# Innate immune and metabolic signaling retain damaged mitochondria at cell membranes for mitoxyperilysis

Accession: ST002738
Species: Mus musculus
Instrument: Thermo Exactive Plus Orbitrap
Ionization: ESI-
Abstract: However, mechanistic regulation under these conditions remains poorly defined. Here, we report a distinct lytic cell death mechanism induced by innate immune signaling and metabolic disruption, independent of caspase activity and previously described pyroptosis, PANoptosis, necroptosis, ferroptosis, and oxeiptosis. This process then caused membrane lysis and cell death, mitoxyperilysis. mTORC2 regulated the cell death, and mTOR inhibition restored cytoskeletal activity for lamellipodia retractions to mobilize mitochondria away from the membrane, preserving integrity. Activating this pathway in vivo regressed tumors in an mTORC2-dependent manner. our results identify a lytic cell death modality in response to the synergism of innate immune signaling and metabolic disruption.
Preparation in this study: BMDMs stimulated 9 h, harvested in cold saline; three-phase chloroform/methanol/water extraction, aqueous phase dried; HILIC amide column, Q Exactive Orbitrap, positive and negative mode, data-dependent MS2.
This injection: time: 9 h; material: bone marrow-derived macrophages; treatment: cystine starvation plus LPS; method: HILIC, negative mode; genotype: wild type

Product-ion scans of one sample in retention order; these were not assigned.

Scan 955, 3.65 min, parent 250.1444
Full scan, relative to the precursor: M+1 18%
58.0872 35
59.9243 37
75.8720 32
106.1251 42
170.0483 41
250.1450 999

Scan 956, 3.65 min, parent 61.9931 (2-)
61.9878 999

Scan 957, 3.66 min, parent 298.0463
53.0202 357
53.9958 319
54.9043 341
79.0369 353
93.8983 402
143.8372 472
176.2123 444
212.1357 451
218.8311 381
227.9682 448
239.1574 379
254.7153 441
255.1768 426
298.0471 999

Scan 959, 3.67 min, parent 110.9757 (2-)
79.9571 82
80.9649 15
95.9522 24
110.9758 999

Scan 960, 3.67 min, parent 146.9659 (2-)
61.9878 999

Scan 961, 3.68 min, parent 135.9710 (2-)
80.9649 72
105.9603 21
109.9419 23
135.9711 999

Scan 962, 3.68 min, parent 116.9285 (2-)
57.1850 6
64.3551 6
66.4345 6
66.5561 5
69.4005 6
73.0291 17
73.0512 6
85.5807 7
91.6322 9
99.9258 120
104.2657 8
108.4046 7
116.9286 999
121.4461 7
123.1085 8
130.1607 7

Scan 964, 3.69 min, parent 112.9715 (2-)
53.1496 11
53.2796 11
55.3229 13
59.6858 13
60.3151 13
68.9953 195
72.3007 15
73.7633 13
76.0077 14
81.9528 87
91.6324 20
94.4989 13
94.8409 17
95.0806 12
97.9482 22
98.5213 14
99.8634 15
108.1723 15
112.9716 999
117.6301 12

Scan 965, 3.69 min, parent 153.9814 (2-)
79.9571 55
80.9649 999
153.9817 243

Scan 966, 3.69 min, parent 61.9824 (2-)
61.9878 999

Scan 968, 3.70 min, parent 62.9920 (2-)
62.9849 999
62.9921 322

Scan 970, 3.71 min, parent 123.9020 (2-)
50.5518 7
62.2338 8
64.9200 10
69.3129 8
69.9279 11
76.7955 8
93.4820 8
103.0474 9
112.3696 8
116.1721 11
121.6780 10
123.9021 999
136.4084 9
140.2026 9

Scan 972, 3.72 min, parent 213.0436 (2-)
50.6640 21
53.5704 21
54.1026 19
66.3634 23
66.9739 21
68.0291 21
71.5565 21
75.5550 25
82.8452 25
85.1319 23
96.9601 618
98.0835 25
106.9271 22
111.3820 21
116.7112 30
125.4168 24
131.7784 22
132.0762 27
141.2320 23
151.3523 26
174.2206 28
176.3828 24
204.8802 27
213.0440 999

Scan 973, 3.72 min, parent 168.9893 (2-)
50.0350 139
57.3148 127
57.5302 116
57.9087 148
58.1677 118
58.5907 131
60.5677 189
61.7507 145
65.5501 131
69.5365 143
75.1011 138
86.5614 138
92.6835 169
100.9846 130
120.3524 159
122.6956 173
128.2919 179
146.4036 150
168.9897 999
176.2800 188
186.8179 223

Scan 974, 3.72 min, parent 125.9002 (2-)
56.4619 10
57.4041 12
66.6894 11
83.7071 10
91.6322 11
94.8958 10
106.1464 11
111.2402 13
125.8999 999
143.4796 10

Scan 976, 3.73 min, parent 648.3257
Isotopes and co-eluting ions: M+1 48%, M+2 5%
61.9878 999

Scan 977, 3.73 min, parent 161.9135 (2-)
51.3296 31
51.4686 32
51.9299 30
59.2137 33
61.9878 66
74.5379 32
85.4458 37
87.0881 37
91.6321 92
91.6347 39
97.5840 39
106.4178 37
114.7576 37
115.9207 999
161.9138 252
169.3145 37
169.5947 42
175.5936 37

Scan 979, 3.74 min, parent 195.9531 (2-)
52.0088 40
52.9468 37
54.5817 35
62.2860 43
62.5756 37
68.4709 40
74.9024 40
77.7233 40
82.6687 40
87.1520 43
94.3184 47
110.9758 999
116.4918 45
119.5997 53
159.8839 52
166.7849 47
173.0711 49
179.1236 49
179.9352 49

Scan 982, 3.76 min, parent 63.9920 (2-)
63.9921 999

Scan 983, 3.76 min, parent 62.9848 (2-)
62.9849 999
62.9921 328

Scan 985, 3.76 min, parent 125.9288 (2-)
51.5142 12
52.9848 9
73.4677 12
73.8689 11
78.2487 12
80.2473 14
92.3658 13
94.0948 11
99.7034 13
100.7360 15
125.9289 999
134.6185 12

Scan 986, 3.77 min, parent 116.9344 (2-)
57.3413 10
64.1975 11
73.0291 17
76.0315 10
79.3064 10
81.5560 10
82.8411 11
91.6333 54
99.2191 12
99.9258 191
100.5276 12
100.7516 12
101.2561 12
103.6432 11
107.7416 11
112.9346 12
114.6192 12
116.9345 999
124.0827 13
132.0343 11

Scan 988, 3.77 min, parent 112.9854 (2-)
68.9953 999
79.2911 111
81.9529 526
85.6419 112
96.7623 110
97.5713 100
100.6525 98

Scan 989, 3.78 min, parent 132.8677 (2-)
51.0657 32
54.1298 30
55.6220 29
58.3796 30
58.4671 31
65.5700 34
80.9045 35
91.1623 31
92.4790 33
96.3372 33
102.0191 34
125.9091 39
132.8680 999
141.7202 37

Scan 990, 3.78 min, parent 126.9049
53.0512 27
59.9874 32
65.9628 33
77.1101 33
119.1374 30
126.9051 999

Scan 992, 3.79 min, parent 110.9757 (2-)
79.9571 93
80.9649 16
95.9522 25
110.9758 999

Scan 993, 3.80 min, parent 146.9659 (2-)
61.9878 999

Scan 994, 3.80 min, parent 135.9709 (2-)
80.9649 61
105.9604 26
109.9420 18
135.9711 999

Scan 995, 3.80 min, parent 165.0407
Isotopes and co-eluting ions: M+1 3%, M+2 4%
74.9904 56
149.0096 999
165.0410 337

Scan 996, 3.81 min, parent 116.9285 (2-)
59.1789 6
63.3013 5
73.0291 13
80.4616 6
83.9987 5
84.4982 5
99.9258 121
100.2747 5
105.8376 7
112.5631 5
116.9286 999
131.6062 5

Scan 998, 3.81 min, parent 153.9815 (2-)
80.9649 999
153.9817 248

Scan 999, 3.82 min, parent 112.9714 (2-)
50.3261 10
55.1993 13
55.8599 10
59.0148 15
59.4544 10
59.7750 12
60.6052 11
62.3551 13
63.9364 12
68.9953 214
70.0702 13
78.4853 11
81.9529 74
87.1654 15
91.6324 34
104.2172 14
105.8614 14
112.9716 999
127.9678 13
129.8500 14

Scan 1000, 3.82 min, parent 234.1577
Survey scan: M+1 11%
126.0337 35
165.7956 39
219.9975 34
234.1580 999

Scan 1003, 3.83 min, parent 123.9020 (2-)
50.8022 7
51.9110 5
53.8327 5
60.1267 6
63.5827 6
66.7864 5
67.2905 7
70.8090 6
71.2680 6
82.9571 6
85.6363 7
88.5402 8
99.1483 6
109.3007 7
123.9021 999
129.2080 8
137.1851 7

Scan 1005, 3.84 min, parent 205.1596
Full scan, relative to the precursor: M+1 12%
205.1598 999

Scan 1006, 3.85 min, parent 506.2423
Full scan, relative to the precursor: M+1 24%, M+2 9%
61.9878 999
64.0816 54
76.0171 58
91.0147 43
92.0079 50
93.9581 57
189.2023 54
196.0689 53
281.8672 62
372.0835 65
491.6561 66

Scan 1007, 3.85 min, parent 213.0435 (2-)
50.4153 23
51.6083 21
55.3965 21
65.0485 26
74.0044 29
78.9766 22
79.8979 26
91.8412 22
96.9601 685
104.5403 24
115.2207 25
131.5251 32
163.9858 26
166.8082 26
213.0439 999

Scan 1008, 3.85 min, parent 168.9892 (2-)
50.2871 80
55.4528 72
62.6501 65
66.8004 75
67.5572 72
69.4756 78
74.6558 73
92.3935 88
97.4073 97
99.1271 81
104.1616 71
106.4668 70
112.2630 80
166.4387 78
167.4658 80
168.9895 999
174.6297 97
174.6375 93

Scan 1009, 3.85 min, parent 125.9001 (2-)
54.7729 10
58.6703 9
67.2770 9
75.5024 10
76.0160 10
81.6355 9
91.6334 15
97.7497 11
98.4513 10
125.8999 999
135.4829 11

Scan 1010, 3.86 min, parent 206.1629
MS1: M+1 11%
91.0410 10
95.0175 9
185.2013 12
206.1632 999
